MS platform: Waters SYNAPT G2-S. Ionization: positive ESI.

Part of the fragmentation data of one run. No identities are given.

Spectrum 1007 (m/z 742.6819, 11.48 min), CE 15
mz,intensity
184.0729,51
483.5492,66
557.1485,100
653.7950,74
660.2402,65
684.4106,61
685.7833,75
689.2339,73
708.6359,66
710.1208,57

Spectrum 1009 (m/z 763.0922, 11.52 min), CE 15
mz,intensity
505.5024,48
572.0792,87
661.7747,82
696.0142,55
739.4573,48
743.8695,49
744.9862,55
749.6613,47
752.9724,100
753.9703,55

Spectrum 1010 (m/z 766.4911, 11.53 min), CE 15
mz,intensity
184.0724,27
438.1146,37
465.4512,33
498.5634,32
658.7580,27
732.6478,35
734.4498,29
754.0750,35
764.4816,43
766.4809,100

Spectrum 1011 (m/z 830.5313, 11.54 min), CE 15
mz,intensity
363.2197,73
649.5132,100
661.1462,43
773.5044,89
797.4943,51
806.2987,52
814.0085,41
820.9667,61
821.6830,41
830.5235,96

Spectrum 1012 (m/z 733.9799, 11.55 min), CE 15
mz,intensity
388.7510,70
488.9658,68
513.2943,59
548.0151,56
638.5942,79
649.6688,62
662.3914,58
695.6997,60
720.8522,100
733.9725,84

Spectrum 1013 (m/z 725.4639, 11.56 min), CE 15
mz,intensity
272.8437,49
592.7059,41
668.0293,61
685.4213,42
685.4362,100
686.4291,58
698.7687,39
705.2545,90
715.0723,73
725.4636,72

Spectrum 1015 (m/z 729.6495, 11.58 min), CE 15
mz,intensity
509.3161,66
530.5154,65
550.7481,49
668.6756,67
683.4254,57
688.2317,61
700.6291,51
719.4391,48
727.6545,100
729.6461,54

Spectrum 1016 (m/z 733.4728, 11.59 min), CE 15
mz,intensity
417.2440,31
495.3221,37
506.3291,45
572.6781,32
640.7280,32
695.1083,46
695.4445,32
705.0358,36
715.8968,57
733.4686,100

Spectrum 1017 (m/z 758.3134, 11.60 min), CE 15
mz,intensity
124.9987,9
184.0733,100
185.0782,10
605.2333,6
656.4285,4
697.5966,6
756.6728,5

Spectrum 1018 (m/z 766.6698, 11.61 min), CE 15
mz,intensity
89.0606,24
184.0737,100
259.1570,24
259.1720,30
425.2697,29
585.4822,25
587.8665,27
604.9399,33
622.7180,32
748.4853,25

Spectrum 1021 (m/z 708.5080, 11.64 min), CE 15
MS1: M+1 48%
mz,intensity
383.1392,25
439.2017,47
495.2642,100
496.2682,38
551.3257,55
552.3293,19
607.3879,54
608.3920,28
663.4510,65
664.4548,30

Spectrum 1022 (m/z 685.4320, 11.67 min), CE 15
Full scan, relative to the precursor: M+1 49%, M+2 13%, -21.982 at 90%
mz,intensity
685.4323,100
